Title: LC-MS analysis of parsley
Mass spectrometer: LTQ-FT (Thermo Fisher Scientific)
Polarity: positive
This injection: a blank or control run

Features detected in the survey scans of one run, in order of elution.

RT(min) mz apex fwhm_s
59.57 526.1840 4.8e3 14
59.68 581.5849 6.4e3 16
59.68 650.0113 5.8e3 16
59.72 650.0016 5.8e3 16
59.72 526.1943 5.4e3 14
59.72 613.8942 4.8e3 14
59.80 249.2060 8.9e3 52
59.80 736.6946 5.4e3 11
59.87 526.2332 5.3e3 11
59.95 581.5962 7.8e3 11
59.95 526.2077 6.6e3 11
59.95 480.4513 5.0e3 16
59.95 613.9124 4.9e3 29
60.06 526.2240 5.3e3 29
60.13 581.5884 8.6e3 16
60.13 526.2012 7.8e3 11
60.13 480.4454 5.9e3 16
60.17 526.2146 6.0e3 20
60.28 581.6256 7.1e3 29
60.28 480.4708 5.6e3 50
60.43 249.2059 9.5e3 11
60.43 581.6312 7.6e3 34
60.43 650.0524 6.8e3 18
60.43 526.2364 6.5e3 16
60.43 613.9416 5.3e3 23
60.43 480.4774 5.1e3 16
60.51 526.2291 7.3e3 34
60.55 526.2131 6.8e3 25
60.62 249.2060 8.9e3 25
60.62 1381.2541 4.7e3 18
60.66 581.6150 7.1e3 16
60.66 650.0399 6.8e3 18
60.66 613.9272 5.1e3 7
60.77 581.5854 6.5e3 9
60.77 650.0097 5.7e3 20
60.77 526.1979 5.5e3 14
60.89 581.6084 9.3e3 18
60.89 526.2199 8.3e3 16
60.89 552.5296 5.2e3 14
60.96 581.6207 6.8e3 14
60.96 650.0443 6.7e3 14
60.96 526.2278 6.4e3 20
60.96 736.7055 5.6e3 36
61.04 650.0077 6.3e3 11
61.04 526.1952 6.2e3 14
61.11 581.6002 6.4e3 9
61.15 249.2059 8.1e3 23
61.15 392.2873 5.1e3 11
61.19 650.0495 5.0e3 13
61.26 690.6468 4.7e3 43
61.30 581.6083 8.6e3 11
61.30 324.2068 7.9e3 43
61.30 650.0283 7.2e3 20
61.30 526.2172 7.1e3 20
61.45 249.2060 8.5e3 25
61.49 199.9871 5.2e3 16
61.49 552.5100 4.6e3 25
61.60 199.9879 6.0e3 22
61.60 242.0348 5.9e3 13
61.60 227.9828 5.5e3 13
61.60 512.2725 5.3e3 16
61.64 581.5826 8.6e3 16
61.64 650.0026 8.1e3 22
61.64 526.1952 8.0e3 11
61.64 613.8906 6.2e3 20
61.64 736.6643 5.5e3 9
61.64 690.6223 5.2e3 18
61.71 581.6078 7.9e3 9
61.71 650.0339 6.7e3 9
61.71 613.9215 5.0e3 9
61.75 581.6155 4.7e3 16
61.78 581.5903 8.6e3 34
61.78 480.4469 6.4e3 63
61.78 613.9003 5.6e3 36
61.82 249.2059 8.1e3 13
61.82 526.2032 7.7e3 16
61.82 690.6353 5.1e3 25
61.82 343.2660 4.8e3 25
62.01 249.2060 8.4e3 11
62.01 526.1896 8.1e3 20
62.01 581.5766 8.0e3 34
62.01 480.4364 5.2e3 22
62.01 613.8873 5.1e3 20
62.05 324.2068 8.4e3 31
62.16 581.5974 8.3e3 35
62.16 526.2097 6.5e3 13
62.23 249.2060 9.2e3 24
62.23 526.1964 9.2e3 29
62.23 480.4424 6.0e3 13
62.23 690.6252 5.5e3 9
62.27 581.5673 6.0e3 16
62.27 526.1882 5.4e3 13
62.27 581.5773 4.7e3 7
62.31 650.0193 7.7e3 24
62.31 480.4507 5.4e3 24
62.34 1381.2496 5.7e3 76
62.38 650.0400 8.0e3 20
62.38 581.6217 7.3e3 7
62.38 526.2301 6.5e3 15
62.38 736.7096 5.2e3 22
62.45 480.4554 6.6e3 49
62.45 266.1723 4.8e3 20
62.49 650.0249 8.3e3 31
62.53 581.6034 9.5e3 20
62.53 526.2108 8.5e3 33
62.53 613.9122 6.5e3 27
62.53 690.6477 5.3e3 60
62.56 581.6142 9.0e3 22
62.56 324.2069 8.7e3 11
62.56 526.2234 8.4e3 20
62.56 480.4696 6.5e3 13
62.56 690.6647 4.8e3 27
62.64 581.5745 4.7e3 13
62.75 249.2060 8.7e3 22
62.82 581.5770 6.5e3 13
62.82 649.9987 6.1e3 16
62.82 526.1913 5.7e3 9
62.86 581.5866 7.0e3 9
62.86 526.2004 6.6e3 20
62.86 613.8973 5.2e3 11
62.86 480.4438 5.2e3 9
62.90 526.2138 7.2e3 25
62.94 249.2060 9.6e3 16
62.94 392.2874 5.8e3 52
63.01 324.2069 8.5e3 63
63.01 341.2503 5.0e3 9
63.05 526.2098 6.6e3 27
63.12 526.2216 6.2e3 22
63.27 266.2325 1.1e4 172
63.31 480.4748 5.5e3 20
63.35 581.6218 7.9e3 20
63.35 613.9316 4.7e3 38
63.39 249.2060 9.3e3 20
63.46 650.0540 6.3e3 16
63.46 526.2376 6.2e3 11
63.53 581.6114 5.9e3 9
63.53 526.2221 5.7e3 13
63.61 376.2327 4.9e3 40
63.65 581.6266 8.2e3 11
63.65 736.7214 5.3e3 9
63.68 650.0464 7.3e3 27
63.68 526.2325 7.1e3 13
63.80 249.2060 8.5e3 16
63.80 581.6100 7.7e3 27
63.80 650.0327 6.4e3 25
63.83 526.2267 5.6e3 18
63.87 736.6972 5.1e3 22
63.91 324.2069 9.7e3 164
63.91 581.6438 7.1e3 18
63.91 480.4913 6.3e3 9
63.91 650.0683 6.3e3 11
63.95 249.2059 9.2e3 27
63.95 581.6015 8.0e3 29
63.95 341.2505 4.8e3 47
64.02 526.2127 8.0e3 25
64.02 480.4555 5.4e3 27
64.09 526.2057 6.6e3 34
64.09 1381.2264 4.9e3 16
64.09 736.6758 4.8e3 13
64.13 581.5924 7.8e3 16
64.13 650.0117 6.6e3 9
64.17 376.2327 5.0e3 65
64.17 736.6860 4.9e3 22
64.28 581.6180 7.3e3 16
64.28 526.2301 6.6e3 20
64.32 650.0324 6.5e3 11
64.43 736.6932 5.3e3 45
64.47 649.9955 7.8e3 13
64.51 581.5893 9.1e3 13
64.51 526.1962 9.0e3 9
64.51 650.0050 7.8e3 11
64.51 552.5054 4.9e3 9
64.58 613.9011 5.4e3 16
64.58 690.6367 5.1e3 20
64.65 480.4494 5.6e3 18
64.69 376.2874 5.3e3 38
64.73 526.2052 7.5e3 25
64.73 650.0149 7.2e3 27
64.73 613.9063 6.2e3 13
64.84 581.6033 7.7e3 31
64.84 526.2136 6.9e3 16
64.84 480.4566 5.1e3 11
64.88 613.9166 5.7e3 11
64.88 690.6544 5.3e3 33
64.95 341.2505 5.0e3 47
65.03 581.5945 7.6e3 20
65.03 650.0153 6.6e3 16
65.03 392.2874 5.8e3 123
65.03 613.9104 5.0e3 36
65.03 1381.2478 4.9e3 16
65.06 526.2031 7.4e3 18
65.06 480.4482 5.6e3 20
65.06 376.2875 5.5e3 25
65.10 249.2060 1.0e4 65
65.10 266.2325 9.8e3 38
65.10 581.6204 8.8e3 31
65.10 650.0448 8.1e3 16
65.14 480.4714 5.9e3 22
65.21 343.2661 6.4e3 179
65.21 526.2315 6.4e3 13
65.25 526.2170 6.7e3 51
65.25 650.0241 6.5e3 22
65.25 736.6919 4.7e3 9
65.32 480.4474 5.3e3 11
65.36 736.7042 6.3e3 27
65.36 613.9282 6.0e3 42
65.44 343.2661 7.3e3 27
65.44 1381.2851 5.7e3 49
65.47 364.2327 5.9e3 54
65.55 650.0641 6.7e3 16
65.55 526.2468 6.6e3 13
65.55 613.9501 5.0e3 13
65.58 581.6357 7.3e3 11
65.58 526.2396 6.9e3 13
65.58 480.4800 5.3e3 18
65.62 581.6284 7.8e3 16
65.62 613.9409 5.4e3 16
65.62 736.7270 5.0e3 16
65.66 341.2505 5.5e3 34
65.70 736.7134 4.9e3 11
65.73 526.2293 5.0e3 23
65.81 526.2225 7.9e3 32
65.81 581.6122 7.8e3 20
65.81 650.0354 7.1e3 30
65.81 613.9229 5.6e3 18
65.81 736.7030 5.3e3 32
65.84 480.4662 5.6e3 30
65.84 392.2873 5.4e3 27
65.92 249.2060 9.6e3 41
65.92 650.0471 6.3e3 23
65.96 581.6154 7.9e3 7
65.96 322.1859 6.9e3 41
65.99 690.6477 4.7e3 25
66.04 581.5994 8.2e3 34
66.04 480.4531 5.9e3 16
66.04 613.9099 5.7e3 32
66.04 1381.2598 5.0e3 30
66.08 480.4815 4.9e3 19
66.15 650.0464 6.3e3 16
66.19 341.2503 5.9e3 13
66.19 392.2875 5.4e3 105
66.23 526.2140 7.2e3 48
66.23 650.0257 6.7e3 25
66.23 736.6919 5.8e3 23
66.30 526.2056 6.9e3 16
66.30 650.0103 6.7e3 20
66.38 341.2504 5.4e3 11
66.41 249.2060 9.9e3 24
66.41 380.2278 4.9e3 90
66.45 266.2325 1.1e4 174
66.45 581.5899 7.8e3 24
66.45 526.2004 7.6e3 20
66.45 613.8985 5.2e3 22
66.45 480.4454 5.2e3 20
66.45 736.6735 5.1e3 24
66.52 341.2505 5.3e3 9
66.67 249.2060 9.6e3 27
66.67 526.2021 6.5e3 9
66.71 1381.2664 4.7e3 18
66.75 581.6231 8.5e3 13
66.75 650.0462 7.2e3 29
66.75 736.7188 5.3e3 9
66.75 480.4729 5.1e3 13
66.75 613.9350 4.7e3 20
66.78 650.0350 7.3e3 47
66.78 736.7040 5.1e3 47
66.82 690.6588 4.9e3 74
66.86 341.2505 6.2e3 31
66.90 343.2661 8.9e3 76
66.90 526.2151 8.7e3 11
66.90 650.0243 7.9e3 27
66.90 480.4593 6.4e3 51
66.90 327.2712 5.3e3 126
66.90 552.5257 4.7e3 49
66.93 613.9260 5.8e3 20
66.97 581.5951 6.0e3 24
67.01 581.6162 8.2e3 20
67.01 526.2259 7.9e3 33
67.04 324.2069 8.8e3 31
67.04 380.2277 6.4e3 38
67.08 526.2420 5.5e3 13
67.12 690.6506 4.9e3 13
67.19 581.6230 6.1e3 11
67.30 343.2660 8.1e3 18
67.34 249.2059 9.7e3 11
67.38 526.1941 5.1e3 18
67.38 341.2505 4.9e3 24
67.45 581.5991 8.7e3 22
67.45 526.2104 7.5e3 22
67.45 650.0227 7.2e3 18
67.45 552.5201 5.3e3 24
67.49 1381.2533 5.6e3 40
67.53 318.3001 9.9e3 18
67.53 581.6071 8.8e3 38
67.53 249.2060 8.6e3 18
67.53 526.2171 7.4e3 16
67.60 343.2661 8.3e3 33
67.60 512.2724 6.1e3 9
67.68 380.2277 7.4e3 58
67.68 341.2505 5.4e3 24
67.75 581.6162 5.0e3 29
67.79 526.2336 8.1e3 13
67.79 650.0423 7.2e3 20
67.79 613.9302 5.8e3 24
67.79 480.4719 5.6e3 18
67.79 690.6688 5.3e3 13
67.79 736.7175 5.2e3 16
67.82 359.2611 5.4e3 29
67.82 392.2874 4.7e3 22
67.86 613.9382 5.4e3 20
67.90 512.2725 9.7e3 9
67.90 471.2457 5.1e3 11
68.01 526.2005 6.7e3 11
68.01 581.5880 6.7e3 11
68.01 613.8973 4.8e3 11
68.01 480.4455 4.8e3 13
68.08 736.6788 5.3e3 20
68.08 552.5204 4.9e3 22
68.16 249.2060 1.1e4 44
68.16 341.2505 5.7e3 24
68.19 581.6317 5.5e3 11
68.38 736.6648 6.0e3 22
68.38 736.6905 5.4e3 40
68.38 1381.2360 5.2e3 58
68.42 581.5830 9.6e3 15
68.42 526.1925 9.2e3 11
68.42 650.0049 8.6e3 22
68.42 480.4403 6.9e3 33
68.42 613.8917 6.5e3 18
68.42 690.6299 5.8e3 31
68.42 552.5018 4.9e3 20
68.49 392.2874 5.4e3 44
68.53 343.2661 9.7e3 47
68.53 480.4660 5.9e3 22
68.56 327.2712 6.1e3 89
68.60 324.2069 9.1e3 111
68.64 526.2236 9.1e3 31
68.64 736.7031 5.8e3 27
68.71 266.2325 9.6e3 31
68.75 581.6143 9.1e3 31
68.75 376.2875 8.1e3 221
68.82 327.2711 6.2e3 24
68.82 380.2277 4.8e3 11
68.86 690.6493 4.7e3 24
68.90 581.6044 8.4e3 11
68.90 650.0260 7.7e3 36
68.93 249.2060 1.0e4 40
69.05 341.2504 6.4e3 22
69.12 526.2054 7.0e3 27
69.16 552.5011 5.2e3 27
69.19 736.6618 6.2e3 31
69.19 380.2277 4.8e3 38
69.23 581.5943 8.5e3 16
69.23 341.2505 6.6e3 16
69.27 480.4363 6.5e3 18
69.31 343.2660 8.9e3 13
69.34 581.5799 8.9e3 38
69.34 526.1918 8.5e3 33
69.34 249.2060 8.5e3 44
69.34 649.9981 8.3e3 38
69.34 613.8882 6.2e3 29
69.34 690.6207 5.3e3 27
69.45 512.2726 7.2e3 20
69.49 359.2610 5.4e3 47
69.53 343.2660 9.4e3 20
69.53 581.5883 8.3e3 37
69.53 526.2011 7.8e3 27
69.53 341.2504 6.7e3 18
69.53 613.8978 6.5e3 59
69.53 690.6329 5.6e3 22
69.56 736.6743 5.4e3 16
69.60 480.4407 5.9e3 66
69.64 392.2875 5.5e3 64
69.79 581.5710 7.1e3 13
69.79 649.9865 6.6e3 13
69.79 526.1827 6.4e3 13
69.79 736.6537 5.2e3 16
69.79 613.8776 4.8e3 11
69.82 581.5630 5.5e3 11
69.90 249.2060 8.8e3 22
69.90 343.2661 8.4e3 24
69.90 1104.9931 4.7e3 40
69.93 581.5783 8.6e3 24
69.93 526.1928 8.0e3 22
69.93 649.9959 7.6e3 28
69.93 613.8873 6.0e3 26
69.93 690.6186 4.9e3 20
69.97 341.2506 7.6e3 24
70.01 324.2068 8.5e3 30
70.01 552.4999 4.7e3 28
70.04 480.4523 6.7e3 41
70.04 552.5177 5.0e3 35
70.08 480.4318 5.3e3 28
70.11 229.1991 6.6e3 17
70.15 526.1751 7.2e3 19
70.15 480.4235 5.3e3 19
70.15 359.2610 4.7e3 13
70.19 250.1776 8.0e3 15
70.26 650.0059 9.2e3 11
70.26 526.1987 8.7e3 42
